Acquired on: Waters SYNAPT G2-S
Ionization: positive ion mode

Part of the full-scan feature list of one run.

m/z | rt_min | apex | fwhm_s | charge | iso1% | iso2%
289.140 | 7.65 | 8.5e2 | 11 | - | - | -
251.182 | 7.65 | 6.9e2 | 6 | - | - | -
173.075 | 7.71 | 5.4e3 | 11 | 1 | 8 | -
239.085 | 7.74 | 1.6e4 | 11 | 1 | 11 | -
217.102 | 7.74 | 6.3e3 | 11 | 1 | 12 | -
155.064 | 7.74 | 2.6e3 | 9 | - | - | -
111.037 | 7.74 | 1.2e3 | 11 | - | - | -
229.137 | 7.78 | 7.8e3 | 13 | 1 | 17 | -
158.184 | 7.78 | 7.1e2 | 12 | - | - | -
243.116 | 7.83 | 9.6e2 | 11 | - | - | -
230.139 | 7.83 | 8.7e2 | 15 | - | - | -
102.005 | 7.95 | 4.6e2 | 13 | - | - | -
137.981 | 7.96 | 1.9e3 | 124 | - | - | -
227.055 | 7.98 | 7.7e2 | 5 | - | - | -
185.109 | 8.05 | 3.3e3 | 8 | 1 | 12 | -
236.164 | 8.08 | 1.4e3 | 21 | - | - | -
257.133 | 8.10 | 1.1e4 | 8 | 1 | 11 | -
271.112 | 8.14 | 5.1e2 | 13 | - | - | -
98.954 | 8.16 | 8.8e2 | 50 | - | - | -
141.977 | 8.16 | 5.2e2 | 9 | - | - | -
130.959 | 8.16 | 5.0e2 | 15 | - | - | -
195.907 | 8.18 | 4.6e2 | 28 | - | - | -
177.121 | 8.19 | 6.2e2 | 11 | - | - | -
331.209 | 8.26 | 7.1e3 | 7 | 1 | 15 | 3
255.117 | 8.26 | 2.3e3 | 8 | - | - | -
347.183 | 8.26 | 7.6e2 | 6 | - | - | -
309.227 | 8.26 | 7.3e2 | 7 | - | - | -
179.101 | 8.28 | 4.4e2 | 13 | - | - | -
329.194 | 8.33 | 1.4e3 | 8 | - | - | -
171.142 | 8.36 | 6.6e2 | 17 | - | - | -
130.959 | 8.36 | 5.1e2 | 68 | - | - | -
161.090 | 8.38 | 1.8e3 | 7 | 1 | 12 | -
133.058 | 8.38 | 6.2e2 | 7 | - | - | -
233.074 | 8.40 | 1.5e4 | 7 | 1 | 9 | -
149.053 | 8.40 | 5.4e3 | 7 | 1 | 10 | -
105.026 | 8.40 | 1.3e3 | 7 | - | - | -
72.929 | 8.40 | 5.7e2 | 12 | - | - | -
118.058 | 8.40 | 5.6e2 | 8 | - | - | -
96.953 | 8.45 | 3.8e3 | 136 | - | - | -
211.059 | 8.47 | 5.9e2 | 5 | - | - | -
163.069 | 8.47 | 4.6e2 | 15 | - | - | -
213.105 | 8.54 | 1.2e3 | 12 | - | - | -
288.215 | 8.56 | 2.6e3 | 4 | - | - | -
277.102 | 8.56 | 1.7e3 | 6 | - | - | -
301.160 | 8.56 | 9.1e2 | 9 | 1 | 17 | -
199.126 | 8.58 | 7.6e2 | 5 | - | - | -
141.952 | 8.58 | 6.8e2 | 10 | - | - | -
232.985 | 8.59 | 3.0e3 | 8 | - | - | -
234.983 | 8.59 | 2.6e3 | 7 | - | - | -
170.991 | 8.59 | 9.7e2 | 8 | - | - | -
118.020 | 8.59 | 4.9e2 | 15 | - | - | -
190.929 | 8.71 | 4.8e2 | 13 | - | - | -
389.254 | 8.75 | 1.3e3 | 7 | - | - | -
315.177 | 8.80 | 9.1e3 | 9 | 1 | 13 | -
101.052 | 8.80 | 4.8e2 | 5 | - | - | -
235.042 | 8.80 | 4.4e2 | 41 | - | - | -
151.051 | 8.83 | 6.3e2 | 18 | - | - | -
118.024 | 8.83 | 5.1e2 | 26 | - | - | -
137.035 | 8.92 | 4.9e3 | 30 | 1 | 15 | 7
178.063 | 8.92 | 7.0e2 | 30 | - | - | -
174.006 | 8.92 | 6.9e2 | 28 | - | - | -
469.314 | 8.94 | 1.1e3 | 5 | 1 | 46 | -
394.277 | 8.94 | 1.0e3 | 7 | - | - | -
487.325 | 8.96 | 1.6e3 | 5 | 1 | 33 | -
505.336 | 8.96 | 7.4e2 | 5 | - | - | -
76.998 | 8.96 | 7.1e2 | 24 | - | - | -
252.024 | 8.96 | 6.5e2 | 24 | - | - | -
545.331 | 8.96 | 4.9e2 | 5 | - | - | -
173.158 | 8.98 | 6.3e2 | 5 | - | - | -
313.162 | 9.00 | 2.4e3 | 6 | - | - | -
99.505 | 9.00 | 4.7e2 | 8 | - | - | -
104.001 | 9.00 | 4.6e2 | 26 | - | - | -
280.094 | 9.07 | 1.1e3 | 17 | - | - | -
226.177 | 9.07 | 7.9e2 | 6 | - | - | -
173.126 | 9.16 | 8.8e2 | 6 | - | - | -
133.094 | 9.16 | 6.9e2 | 14 | - | - | -
413.264 | 9.16 | 5.4e2 | 10 | - | - | -
149.090 | 9.16 | 5.0e2 | 10 | - | - | -
233.096 | 9.16 | 5.0e2 | 14 | - | - | -
412.290 | 9.20 | 9.5e5 | 9 | 1 | 33 | 4
430.301 | 9.20 | 5.1e5 | 9 | 1 | 27 | 3
488.307 | 9.20 | 1.9e5 | 9 | 1 | 26 | 4
337.253 | 9.20 | 1.4e5 | 9 | 1 | 22 | -
504.281 | 9.20 | 9.7e4 | 9 | 1 | 25 | -
319.242 | 9.20 | 3.7e4 | 9 | 1 | 25 | -
448.312 | 9.20 | 3.0e4 | 9 | 1 | 26 | -
209.128 | 9.20 | 1.3e4 | 9 | - | - | -
243.626 | 9.20 | 1.2e4 | 9 | 2 | 31 | -
252.632 | 9.20 | 1.1e4 | 9 | 2 | 28 | -
519.239 | 9.20 | 8.4e3 | 9 | - | - | -
234.621 | 9.20 | 7.6e3 | 9 | 2 | 28 | -
501.227 | 9.20 | 7.3e3 | 9 | - | - | -
520.245 | 9.20 | 6.9e3 | 9 | - | - | -
227.139 | 9.20 | 6.9e3 | 9 | - | - | -
522.247 | 9.20 | 6.3e3 | 9 | - | - | -
199.143 | 9.20 | 3.6e3 | 9 | - | - | -
394.278 | 9.20 | 3.2e3 | 13 | - | - | -
355.265 | 9.20 | 3.1e3 | 9 | - | - | -
510.290 | 9.20 | 2.9e3 | 9 | - | - | -
295.205 | 9.20 | 2.9e3 | 13 | - | - | -
